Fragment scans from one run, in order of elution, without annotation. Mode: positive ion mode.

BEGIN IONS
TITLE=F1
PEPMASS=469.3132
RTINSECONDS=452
89.0610 5
328.6624 7
340.0586 5
351.9847 5
434.4881 5
466.5359 23
467.3083 13
467.3766 7
467.5307 12
469.3146 100
END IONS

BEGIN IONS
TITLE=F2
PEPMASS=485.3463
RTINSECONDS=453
155.0240 3
168.0484 3
269.0974 4
315.1941 3
346.7917 4
427.3485 3
461.3589 4
465.3821 9
470.4174 4
485.3409 100
END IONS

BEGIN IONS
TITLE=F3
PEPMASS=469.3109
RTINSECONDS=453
237.1312 14
239.1523 12
285.1132 14
308.8041 14
345.1588 10
449.3744 18
466.5436 52
467.3058 11
467.5454 10
469.3132 100
END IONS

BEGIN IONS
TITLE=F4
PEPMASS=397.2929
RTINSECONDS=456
95.0843 3
165.1043 3
165.1641 3
169.0670 4
209.2413 3
240.1371 3
266.2787 11
267.2838 7
282.2831 4
397.2924 100
END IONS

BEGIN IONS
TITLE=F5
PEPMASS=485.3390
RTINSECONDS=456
89.0614 4
125.1305 5
181.0392 4
270.1475 5
283.2614 4
323.1882 5
483.3189 5
483.3581 9
483.4156 9
485.3430 100
END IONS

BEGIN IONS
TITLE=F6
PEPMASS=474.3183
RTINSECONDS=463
89.0572 9
133.0853 21
146.0935 8
177.1140 18
283.2606 9
351.2013 15
444.2575 10
471.3653 76
472.3700 17
474.3206 100
END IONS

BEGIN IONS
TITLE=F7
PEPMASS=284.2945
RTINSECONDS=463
89.0598 10
96.0855 8
127.1085 10
135.1149 9
139.1118 7
139.1499 10
199.1709 12
213.0729 7
282.2866 8
284.2961 100
END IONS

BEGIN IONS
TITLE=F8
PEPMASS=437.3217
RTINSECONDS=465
98.9833 100
116.9909 7
168.0376 6
202.1035 5
235.2486 11
252.0857 5
268.1715 6
278.2821 5
281.2090 7
435.3644 7
END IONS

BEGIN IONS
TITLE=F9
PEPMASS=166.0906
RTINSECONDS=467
84.0438 6
84.0683 4
120.0844 10
124.0571 7
124.0853 100
124.1649 6
149.0701 5
END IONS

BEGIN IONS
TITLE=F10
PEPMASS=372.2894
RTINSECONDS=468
81.0676 2
83.0830 2
87.0246 4
115.0216 5
240.2673 43
241.2728 4
285.0203 2
326.2799 3
370.3541 4
372.2928 100
END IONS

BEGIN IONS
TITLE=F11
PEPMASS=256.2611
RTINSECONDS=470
105.0421 5
203.8881 8
256.2623 100
END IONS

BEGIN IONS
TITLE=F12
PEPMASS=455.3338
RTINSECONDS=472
87.0430 4
140.1416 5
145.1017 5
158.1061 4
167.0680 4
179.1299 4
187.0331 8
214.1032 5
453.2214 3
455.3352 100
END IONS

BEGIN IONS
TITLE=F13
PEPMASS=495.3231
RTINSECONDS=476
95.0891 9
98.9820 20
117.0899 11
155.0972 14
177.1106 16
197.0806 11
311.2917 26
312.3045 20
375.2436 11
495.3217 100
END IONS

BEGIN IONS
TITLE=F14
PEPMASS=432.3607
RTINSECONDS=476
98.9830 29
123.0810 11
151.0743 100
152.0755 14
175.1136 9
179.0704 7
191.1071 19
249.1461 8
253.2011 9
432.3633 70
END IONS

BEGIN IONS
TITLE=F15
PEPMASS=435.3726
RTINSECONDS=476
98.9821 100
150.0666 7
151.0742 47
151.1148 8
172.1809 6
174.1105 5
363.7953 6
433.3006 14
433.3600 13
435.3741 8
END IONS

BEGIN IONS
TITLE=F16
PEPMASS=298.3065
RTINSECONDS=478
100.0725 4
130.1286 4
139.1104 2
212.0849 3
222.8902 2
256.2658 29
257.2636 9
279.2321 3
281.0472 3
298.3092 100
END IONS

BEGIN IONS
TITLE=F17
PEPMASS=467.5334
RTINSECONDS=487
85.0988 15
167.0890 13
209.1254 16
239.1632 13
269.2379 21
301.0677 17
318.7600 22
465.1931 18
465.3040 31
467.5376 100
END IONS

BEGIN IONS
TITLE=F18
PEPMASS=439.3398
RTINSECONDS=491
91.0202 2
98.9802 4
211.0929 2
241.1595 3
257.2343 2
325.0941 2
423.3526 7
437.1896 6
437.3457 3
439.3406 100
END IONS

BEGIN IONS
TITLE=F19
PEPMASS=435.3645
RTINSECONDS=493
85.1045 6
98.9836 100
116.9928 8
119.9664 3
137.0611 4
175.0751 5
213.0066 4
297.0728 4
311.2938 11
421.1999 6
END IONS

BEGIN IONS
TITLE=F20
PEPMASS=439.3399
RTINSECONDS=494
98.9866 8
125.0924 6
149.1441 7
176.1471 5
187.0724 5
219.1039 5
224.1026 5
299.1925 6
437.3118 8
439.3418 100
END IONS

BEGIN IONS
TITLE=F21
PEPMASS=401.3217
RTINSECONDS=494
115.0065 6
116.0709 7
268.2989 100
269.3007 17
322.3478 5
326.3004 7
355.3204 8
383.3049 8
399.2725 7
399.3152 7
END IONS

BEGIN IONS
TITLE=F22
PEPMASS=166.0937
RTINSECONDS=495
83.0568 4
84.0397 4
85.0455 2
123.0913 3
123.9663 4
124.0865 49
148.0827 3
149.0290 4
150.0621 4
166.0955 100
END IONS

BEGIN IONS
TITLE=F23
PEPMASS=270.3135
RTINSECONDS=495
126.0649 12
133.0740 7
184.0899 6
209.0923 7
254.2458 9
270.3168 100
END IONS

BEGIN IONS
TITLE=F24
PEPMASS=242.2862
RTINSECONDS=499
123.0776 4
142.1589 9
181.1584 11
223.1708 6
226.1886 13
242.2842 100
END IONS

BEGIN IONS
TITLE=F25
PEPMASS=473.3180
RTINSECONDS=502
249.0658 30
250.0662 4
305.1293 29
306.1316 4
361.1920 76
362.1942 19
363.2057 4
417.2555 57
418.2613 12
473.3191 100
END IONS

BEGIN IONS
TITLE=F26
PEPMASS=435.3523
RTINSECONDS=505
85.1020 11
98.9832 100
99.1186 6
116.9929 8
180.9854 6
191.1404 5
197.0157 9
282.1112 5
327.0070 6
419.3505 5
END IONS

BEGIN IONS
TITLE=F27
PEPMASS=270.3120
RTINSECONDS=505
85.0991 10
99.1160 9
201.1834 6
209.9953 6
217.0783 9
239.0839 8
251.1934 5
268.3049 7
270.3132 100
END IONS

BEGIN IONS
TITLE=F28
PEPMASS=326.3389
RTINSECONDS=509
98.0973 2
137.0957 2
158.9597 2
186.8719 3
252.9057 2
284.2951 28
284.9032 2
285.2990 16
324.2419 3
326.3420 100
END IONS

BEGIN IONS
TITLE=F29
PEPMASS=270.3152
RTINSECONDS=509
83.0848 6
98.0612 9
107.0589 6
111.1147 6
126.0090 8
212.8737 12
230.1481 7
268.3029 4
270.3170 100
END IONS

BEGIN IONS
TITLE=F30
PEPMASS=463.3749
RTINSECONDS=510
98.9838 27
149.0554 18
175.0884 28
228.0695 29
309.1922 21
327.3081 23
387.2000 21
444.3766 24
445.3575 39
463.3803 100
END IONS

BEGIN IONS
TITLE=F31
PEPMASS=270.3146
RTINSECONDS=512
109.0982 9
120.0540 10
139.1385 7
159.0679 11
167.0972 8
168.0384 9
226.0620 6
230.1389 8
255.1481 11
270.3162 100
END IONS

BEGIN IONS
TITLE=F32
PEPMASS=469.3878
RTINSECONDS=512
175.0825 2
203.0408 2
250.2510 3
277.7450 3
292.0750 3
319.8313 2
466.5368 25
467.2687 2
467.5327 22
469.3861 100
END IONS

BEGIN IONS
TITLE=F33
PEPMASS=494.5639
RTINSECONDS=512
98.9829 20
133.0867 13
147.0982 7
159.1390 8
252.0940 7
453.3360 15
475.3803 12
491.4208 14
492.4519 9
494.5637 100
END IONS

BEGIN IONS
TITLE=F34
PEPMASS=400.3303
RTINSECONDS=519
87.0259 5
115.0196 10
116.0694 7
133.0304 4
268.2985 100
269.3058 19
270.3098 3
326.3049 7
366.3399 3
383.2988 4
END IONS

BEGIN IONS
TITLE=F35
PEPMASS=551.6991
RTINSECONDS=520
118.0909 85
247.0991 81
282.2900 68
366.2693 74
384.7353 70
393.3076 62
444.8333 91
532.8323 66
536.5055 100
549.3685 64
END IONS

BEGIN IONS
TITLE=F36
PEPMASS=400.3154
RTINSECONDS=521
87.0259 9
115.0229 4
133.0341 4
268.2995 100
269.3022 16
270.3015 2
300.2697 3
320.3280 2
326.3093 6
355.3253 3
END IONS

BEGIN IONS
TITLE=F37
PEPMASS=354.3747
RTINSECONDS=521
125.1185 6
161.1342 9
177.0730 5
177.1659 6
227.9931 5
284.2425 5
284.2946 13
311.2981 6
338.3656 7
354.3725 100
END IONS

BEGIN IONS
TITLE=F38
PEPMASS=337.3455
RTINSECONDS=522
97.1033 100
107.0459 69
132.0430 40
151.1123 44
204.8931 42
213.2211 42
219.2054 38
222.2335 63
303.3017 56
321.3046 69
END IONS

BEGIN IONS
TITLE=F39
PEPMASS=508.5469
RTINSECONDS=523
142.0269 11
236.2368 9
256.2658 9
284.2910 11
346.7654 8
377.1751 7
432.3331 7
460.2720 8
506.3293 7
508.5465 100
END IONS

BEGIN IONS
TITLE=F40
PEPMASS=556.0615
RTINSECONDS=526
99.0813 19
117.0901 100
124.0842 18
173.1164 14
175.1320 70
186.1244 38
205.1467 17
215.1458 22
233.1713 26
537.5182 13
END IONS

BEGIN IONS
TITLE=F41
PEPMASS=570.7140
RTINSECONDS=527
81.0297 14
115.0740 16
186.1259 11
270.2770 10
313.2120 12
471.8210 10
552.5286 16
554.5254 18
568.3757 12
570.7153 100
END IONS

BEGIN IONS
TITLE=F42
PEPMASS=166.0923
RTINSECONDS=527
83.0580 5
120.0853 5
123.0574 4
123.0873 3
124.0484 9
124.0858 92
125.0699 26
148.0886 16
166.0961 100
END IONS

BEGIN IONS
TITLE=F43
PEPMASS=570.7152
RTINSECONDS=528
82.0725 7
117.0833 11
140.0699 6
168.0378 8
175.1378 7
215.1437 8
266.1864 6
554.5237 10
568.4390 6
570.7170 100
END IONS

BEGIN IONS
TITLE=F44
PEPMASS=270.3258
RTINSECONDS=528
85.1011 100
117.1115 24
159.0916 50
190.1205 35
225.2074 35
230.1374 28
END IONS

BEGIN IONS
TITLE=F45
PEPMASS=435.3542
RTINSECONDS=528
98.9834 100
111.1214 4
116.9936 6
179.0019 5
211.9892 4
214.0045 5
267.1706 9
285.1812 4
433.3000 12
435.3502 7
END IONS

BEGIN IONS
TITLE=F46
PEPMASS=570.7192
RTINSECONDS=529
117.0932 11
157.1072 10
204.1543 10
215.1438 11
306.2158 11
565.5386 11
566.5796 9
567.4034 22
568.5255 11
570.7169 100
END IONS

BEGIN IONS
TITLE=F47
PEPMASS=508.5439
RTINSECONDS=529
98.9862 5
126.0244 4
183.1667 4
238.1928 4
241.1261 4
256.2617 12
262.1755 4
484.9008 5
505.3539 6
508.5464 100
END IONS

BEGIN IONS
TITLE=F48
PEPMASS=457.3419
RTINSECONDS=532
153.0012 8
166.0895 6
221.1391 7
289.1561 13
290.1682 7
307.0039 5
322.3560 7
324.2926 5
454.4307 5
457.3463 100
END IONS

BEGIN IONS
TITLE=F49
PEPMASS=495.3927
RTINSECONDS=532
95.0477 4
95.0829 4
98.9834 100
116.9956 8
266.3144 4
267.1725 11
435.3652 10
436.3500 9
437.3865 6
457.3461 14
END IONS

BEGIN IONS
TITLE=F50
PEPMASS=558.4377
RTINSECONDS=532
81.0275 7
99.0794 14
115.0722 9
117.0909 14
124.0866 100
126.0637 11
175.1319 12
190.8973 8
215.1475 9
389.2551 7
END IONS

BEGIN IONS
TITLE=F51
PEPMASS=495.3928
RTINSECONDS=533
80.9728 4
85.1012 4
98.9833 100
156.9571 3
267.1744 10
289.1335 3
435.3585 18
436.3652 5
457.3385 6
493.5598 3
END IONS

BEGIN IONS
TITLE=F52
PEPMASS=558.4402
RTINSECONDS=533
124.0858 100
125.0927 13
126.0640 7
126.0987 5
137.1087 4
228.1682 4
233.1735 7
389.2343 4
555.4142 6
556.4566 5
END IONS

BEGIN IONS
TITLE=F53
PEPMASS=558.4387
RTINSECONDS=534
108.0857 11
115.0737 9
117.0921 8
124.0862 100
126.0666 11
175.1419 6
186.1217 13
223.1701 7
255.0914 7
279.2322 13
END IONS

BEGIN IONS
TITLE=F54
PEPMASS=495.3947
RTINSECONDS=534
98.9838 100
116.9911 5
267.1681 15
268.1783 4
363.2279 3
413.2106 4
435.3614 25
436.3699 5
457.3382 5
475.1819 3
END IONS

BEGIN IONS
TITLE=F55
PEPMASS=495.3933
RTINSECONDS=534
98.9826 100
116.9989 6
187.0320 4
248.1791 3
267.1725 10
414.9850 3
435.3601 27
436.3642 12
453.3388 3
458.3505 3
END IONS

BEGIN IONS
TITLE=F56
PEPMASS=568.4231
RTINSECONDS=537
117.0882 100
135.0999 20
146.1100 42
175.1354 31
233.1694 21
281.2916 18
282.2762 41
311.3150 25
565.5665 49
566.5860 13
END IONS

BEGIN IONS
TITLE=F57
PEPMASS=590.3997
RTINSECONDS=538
117.0903 13
175.1380 11
186.1260 8
191.1105 9
247.8306 6
309.3318 9
310.3113 10
429.2752 6
587.5438 14
590.4009 100
END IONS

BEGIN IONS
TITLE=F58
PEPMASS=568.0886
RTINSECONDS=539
108.0847 21
117.0903 55
175.1335 58
233.1714 28
262.2473 29
282.2780 100
283.2855 22
310.3086 34
565.5663 51
566.5728 45
END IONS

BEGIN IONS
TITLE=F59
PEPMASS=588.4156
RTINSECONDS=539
117.0898 80
264.2628 99
278.2828 100
503.3117 45
550.5205 58
567.5513 42
568.5201 77
585.4808 54
586.4807 50
586.5385 95
END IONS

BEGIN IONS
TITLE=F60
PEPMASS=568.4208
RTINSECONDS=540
117.0888 100
175.1332 65
233.1735 44
262.2526 39
282.2837 51
310.3090 78
548.5030 73
549.5052 30
565.5676 94
566.5743 65
END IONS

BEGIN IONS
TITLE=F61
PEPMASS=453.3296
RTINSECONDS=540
98.9835 68
168.0905 14
187.0358 98
188.0391 14
204.8470 9
205.0427 10
365.1764 9
380.2540 11
386.7772 12
453.3354 100
END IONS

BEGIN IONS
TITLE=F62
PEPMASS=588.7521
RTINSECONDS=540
152.0924 50
244.1617 72
252.2670 47
279.2855 48
310.3085 70
551.5204 49
568.5248 62
569.5394 77
576.5867 44
586.5377 100
END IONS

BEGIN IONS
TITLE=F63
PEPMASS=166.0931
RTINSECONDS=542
83.0617 3
84.0427 5
124.0637 3
124.0856 100
125.0796 6
126.0645 3
148.0828 8
149.0727 6
END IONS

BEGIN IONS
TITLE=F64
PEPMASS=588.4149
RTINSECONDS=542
117.0899 100
152.0796 52
215.1449 67
244.1647 46
251.0492 55
267.1820 43
273.1876 47
458.8102 52
584.4626 41
586.0474 39
END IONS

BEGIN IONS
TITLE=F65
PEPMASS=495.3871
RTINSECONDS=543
98.9827 100
116.9906 6
242.2783 7
251.2439 7
267.1731 16
435.3565 29
436.3669 9
453.3342 8
457.3415 13
458.3446 8
END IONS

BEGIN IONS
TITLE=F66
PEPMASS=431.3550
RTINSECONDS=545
80.9728 5
98.9833 100
116.9917 5
137.0579 4
151.0735 6
165.0992 5
167.0701 15
429.3226 6
429.3743 7
431.3513 28
END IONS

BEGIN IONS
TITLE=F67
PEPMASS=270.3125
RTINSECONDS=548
111.1026 3
124.0850 3
209.2129 2
230.1413 8
231.1289 2
251.0153 4
270.3138 100
END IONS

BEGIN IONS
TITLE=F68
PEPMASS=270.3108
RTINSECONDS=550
104.0687 4
230.1405 3
255.9505 3
270.3134 100
END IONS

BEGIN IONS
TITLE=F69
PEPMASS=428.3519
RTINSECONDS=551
85.0989 5
116.0699 6
151.0747 11
165.0889 7
167.0693 43
177.0916 6
193.0879 6
296.3306 73
297.3362 18
428.3566 100
END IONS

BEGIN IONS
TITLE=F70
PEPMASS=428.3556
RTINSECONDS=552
137.0576 9
151.0764 23
165.0554 12
165.0899 12
167.0709 23
179.0701 15
193.0872 12
296.3309 42
297.3351 10
428.3549 100
END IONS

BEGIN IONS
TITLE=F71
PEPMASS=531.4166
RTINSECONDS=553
101.0689 100
238.2483 13
257.2675 8
265.2707 8
431.3574 14
469.7239 7
490.1351 7
510.4776 7
529.3768 8
529.5001 7
END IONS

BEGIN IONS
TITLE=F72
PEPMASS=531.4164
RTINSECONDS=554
101.0699 100
167.0680 6
175.1365 7
257.2684 9
431.3458 10
510.4854 20
528.5033 34
529.3661 14
529.4120 7
529.4996 7
END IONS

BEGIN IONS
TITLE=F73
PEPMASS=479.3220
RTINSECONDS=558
98.9838 100
114.1363 6
159.0781 7
267.1707 13
269.1849 6
283.1640 6
431.3281 7
433.3526 10
435.3541 11
479.3228 35
END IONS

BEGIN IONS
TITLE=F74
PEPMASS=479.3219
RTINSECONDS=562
98.9829 58
152.0049 7
267.1758 14
268.1757 9
311.1394 17
348.3618 9
435.3611 15
477.3225 12
477.7592 8
479.3237 100
END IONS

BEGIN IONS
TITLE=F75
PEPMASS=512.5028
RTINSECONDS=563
236.2338 37
242.2485 28
252.2668 23
264.2704 14
270.2758 29
288.2856 17
492.4830 44
494.4941 100
495.4938 31
512.5079 93
END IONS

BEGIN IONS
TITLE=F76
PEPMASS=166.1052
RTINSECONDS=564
84.0428 4
84.0613 3
124.0864 100
125.0779 11
126.0434 3
126.0931 2
138.1073 2
148.0854 7
150.0623 3
END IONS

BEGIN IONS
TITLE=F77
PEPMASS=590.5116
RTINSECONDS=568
133.0829 10
147.9108 9
154.0661 9
165.0888 12
310.3104 12
587.5473 100
588.3947 15
588.4479 9
588.5598 48
590.5146 77
END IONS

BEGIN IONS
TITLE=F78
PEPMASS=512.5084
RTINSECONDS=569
124.0903 11
242.2501 16
243.2441 15
252.2673 32
256.2671 12
270.2850 36
494.4906 100
495.4942 35
496.4783 12
510.4961 11
END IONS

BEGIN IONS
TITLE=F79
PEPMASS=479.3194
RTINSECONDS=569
98.9834 45
104.9996 4
140.0643 4
180.8726 5
184.8896 4
186.8322 7
299.1698 5
311.1360 8
477.2334 4
479.3262 100
END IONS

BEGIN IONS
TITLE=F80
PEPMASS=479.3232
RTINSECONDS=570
80.9502 6
98.9832 38
116.9914 5
133.0836 3
239.1424 4
256.2999 3
267.1668 6
311.1370 11
431.3625 4
479.3255 100
END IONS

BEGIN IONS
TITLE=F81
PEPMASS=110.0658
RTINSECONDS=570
77.9971 8
108.5133 7
110.0696 100
END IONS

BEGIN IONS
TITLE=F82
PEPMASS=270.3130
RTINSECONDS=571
82.9433 2
85.1000 4
99.1181 4
160.0847 2
228.0932 2
229.1168 3
230.1530 3
231.1285 4
247.0012 2
270.3153 100
END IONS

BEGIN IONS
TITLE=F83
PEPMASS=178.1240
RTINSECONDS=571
119.0486 20
136.0481 5
138.1089 6
150.1026 6
154.0581 6
178.1233 100
END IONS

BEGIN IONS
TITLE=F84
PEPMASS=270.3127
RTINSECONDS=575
86.1012 2
99.1133 3
113.1317 3
124.0854 2
148.0858 2
177.0370 2
200.1141 2
209.1282 2
230.1411 3
270.3147 100
END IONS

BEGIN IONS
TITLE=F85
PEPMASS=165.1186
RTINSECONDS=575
84.0428 5
122.0674 8
123.0954 6
123.9109 4
124.0476 7
124.0854 100
125.0700 3
138.0527 3
148.0860 15
149.0887 3
END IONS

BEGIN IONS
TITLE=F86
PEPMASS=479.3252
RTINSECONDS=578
98.9826 17
124.9358 5
133.9722 3
139.8173 3
267.1706 3
435.3571 3
436.3613 3
437.3167 3
477.3876 3
479.3239 100
END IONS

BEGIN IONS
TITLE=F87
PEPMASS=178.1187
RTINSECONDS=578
119.0473 12
120.0423 5
121.0602 6
126.0651 7
135.0317 5
136.0857 8
160.0531 5
160.0936 4
178.1217 100
END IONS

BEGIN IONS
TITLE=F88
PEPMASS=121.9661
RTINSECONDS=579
121.1004 21
121.9658 100
122.0285 15
122.0570 38
122.0790 32
122.0968 34
END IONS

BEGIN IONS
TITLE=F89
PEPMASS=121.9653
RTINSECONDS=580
121.0744 33
121.9655 68
122.0697 43
122.0958 100
END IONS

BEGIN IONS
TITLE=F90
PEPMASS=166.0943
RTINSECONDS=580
81.0410 2
123.0789 2
124.0859 89
125.0550 3
125.0902 4
134.0499 2
166.0965 100
END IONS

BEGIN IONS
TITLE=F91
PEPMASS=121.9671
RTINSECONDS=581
112.0499 57
121.9636 100
END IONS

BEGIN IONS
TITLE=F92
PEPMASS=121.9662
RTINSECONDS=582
82.0603 27
83.0622 35
106.8578 45
121.9662 100
END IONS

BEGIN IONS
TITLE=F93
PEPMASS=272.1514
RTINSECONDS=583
135.0007 7
147.0750 8
148.0876 19
174.9982 7
224.0962 13
229.1399 8
230.1290 16
231.1366 8
270.3144 100
272.1489 36
END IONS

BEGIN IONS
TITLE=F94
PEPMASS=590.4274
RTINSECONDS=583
158.9562 10
165.0894 100
177.0920 11
495.3274 10
531.5065 11
587.4137 15
587.5494 54
588.3821 18
588.4828 12
588.5493 34
END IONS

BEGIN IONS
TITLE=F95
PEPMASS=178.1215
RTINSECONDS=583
91.0556 12
93.0200 4
119.0489 10
161.1044 5
178.1234 100
END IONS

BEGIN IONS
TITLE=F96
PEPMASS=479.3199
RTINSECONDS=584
98.9794 12
100.1174 4
124.9385 11
151.0755 3
243.9363 5
300.0187 3
311.1318 6
432.3571 5
460.3997 3
479.3231 100
END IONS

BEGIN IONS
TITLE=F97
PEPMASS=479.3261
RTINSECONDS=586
98.9841 12
124.9398 4
162.8995 3
243.9419 5
248.9706 3
311.1318 8
312.1397 4
353.0325 3
403.0732 3
479.3223 100
END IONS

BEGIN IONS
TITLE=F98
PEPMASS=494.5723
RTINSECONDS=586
98.9829 12
158.9621 10
170.0313 6
187.0355 15
190.0177 10
242.3039 5
435.3591 7
453.3326 10
492.5475 11
494.5659 100
END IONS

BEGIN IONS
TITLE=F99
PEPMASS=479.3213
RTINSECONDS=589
98.9833 9
115.0178 3
124.9373 4
137.1362 2
196.1307 2
232.0887 2
254.0504 3
306.2204 3
311.1330 11
479.3238 100
END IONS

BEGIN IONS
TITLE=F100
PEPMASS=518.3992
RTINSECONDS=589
217.1987 13
275.2702 13
303.2826 15
353.1151 13
479.3275 65
480.3287 20
515.3627 29
516.2216 13
516.3586 53
518.4014 100
END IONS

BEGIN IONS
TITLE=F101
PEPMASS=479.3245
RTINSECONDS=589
98.9832 6
124.9384 7
162.1279 3
226.9443 3
311.1364 7
350.3759 3
350.8011 3
404.6819 3
431.3661 3
479.3260 100
END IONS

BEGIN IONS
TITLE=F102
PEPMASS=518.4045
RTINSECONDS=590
253.0269 11
363.6690 13
377.0113 12
479.3231 59
499.4949 12
501.3663 11
515.3622 33
515.4362 10
516.3746 28
518.4001 100
END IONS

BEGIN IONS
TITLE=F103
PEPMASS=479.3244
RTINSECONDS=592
85.0651 3
90.9762 3
98.9663 3
98.9847 13
248.1106 3
256.3051 3
311.1347 10
350.1855 3
421.0428 4
479.3251 100
END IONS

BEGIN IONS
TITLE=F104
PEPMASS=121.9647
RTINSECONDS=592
80.0512 13
96.0776 11
108.0719 9
121.9650 100
END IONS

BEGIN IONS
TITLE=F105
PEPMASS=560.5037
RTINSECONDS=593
124.0860 20
125.0908 10
157.0992 13
158.9581 11
203.0341 11
226.9478 14
233.0393 9
293.0397 9
493.0277 12
560.5052 100
END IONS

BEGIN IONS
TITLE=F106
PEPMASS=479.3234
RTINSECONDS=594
98.9824 14
124.9364 3
149.1305 3
244.8736 3
311.1332 6
312.1383 3
431.3853 4
432.0057 3
469.7650 3
479.3232 100
END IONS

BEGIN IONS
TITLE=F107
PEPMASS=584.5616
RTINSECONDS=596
251.2387 14
268.3017 25
298.3084 38
548.5412 22
566.5443 70
567.5641 36
581.2953 18
582.3644 17
582.8679 14
584.5640 100
END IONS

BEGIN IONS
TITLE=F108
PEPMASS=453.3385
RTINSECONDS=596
98.9807 8
187.0362 63
205.0222 9
216.9266 7
219.0013 9
322.3437 11
324.3662 7
376.4097 7
451.4307 9
453.3338 100
END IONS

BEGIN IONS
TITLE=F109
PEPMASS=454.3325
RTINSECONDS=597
127.1444 17
187.0340 100
188.0378 19
322.3520 18
324.3591 24
325.3698 19
333.1833 18
395.2036 20
435.3644 21
452.5178 46
END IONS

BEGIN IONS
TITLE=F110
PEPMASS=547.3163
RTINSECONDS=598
90.9816 12
184.8908 8
311.1369 9
479.3268 100
480.3270 38
481.3302 14
490.0509 7
544.5169 9
545.3832 9
547.3110 30
END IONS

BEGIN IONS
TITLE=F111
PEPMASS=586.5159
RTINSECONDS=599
89.0570 19
108.0832 19
139.0819 20
264.2692 19
281.2997 29
298.3083 22
371.2437 18
378.3933 20
583.4023 34
586.5170 100
END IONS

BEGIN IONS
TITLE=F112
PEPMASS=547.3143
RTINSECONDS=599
142.9446 6
252.2297 6
264.2650 9
463.0075 6
479.2783 10
479.3251 100
480.3230 35
481.3333 8
544.4173 9
545.3580 10
END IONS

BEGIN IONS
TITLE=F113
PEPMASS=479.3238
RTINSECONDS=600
98.9829 5
124.9367 4
142.9479 2
147.9954 2
311.1355 8
312.1337 3
350.3773 2
414.2421 2
431.3589 2
479.3242 100
END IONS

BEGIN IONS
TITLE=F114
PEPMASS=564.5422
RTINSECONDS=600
93.0691 14
262.2514 17
264.2694 100
282.2832 30
310.3076 13
546.5238 43
547.5359 30
561.3328 22
562.3364 21
562.5300 12
END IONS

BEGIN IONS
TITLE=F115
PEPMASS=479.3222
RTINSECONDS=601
98.9823 2
124.9393 7
207.1029 4
270.9819 2
276.0144 2
311.1329 7
313.0160 2
329.1458 2
435.3633 2
479.3209 100
END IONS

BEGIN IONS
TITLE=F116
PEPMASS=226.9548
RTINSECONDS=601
90.9756 100
94.0776 8
97.1019 7
117.9596 5
158.9633 52
184.0286 6
184.2042 5
END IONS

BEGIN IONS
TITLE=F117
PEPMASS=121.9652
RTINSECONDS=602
103.9530 19
121.9638 100
END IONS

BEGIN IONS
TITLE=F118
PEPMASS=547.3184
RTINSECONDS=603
264.2635 20
304.2656 6
311.0161 7
479.2757 8
479.3229 100
480.3374 21
481.3878 6
544.4444 7
545.3740 10
547.3114 36
END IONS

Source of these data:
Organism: Homo sapiens
Mass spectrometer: maXis impact HD
Material: stool (fecal swab)
Method: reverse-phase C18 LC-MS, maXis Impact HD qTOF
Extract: 90% ethanol-water
Project: American Gut Phase 1 - Metabolomics
Keywords: human, stool, fecal, metabolome
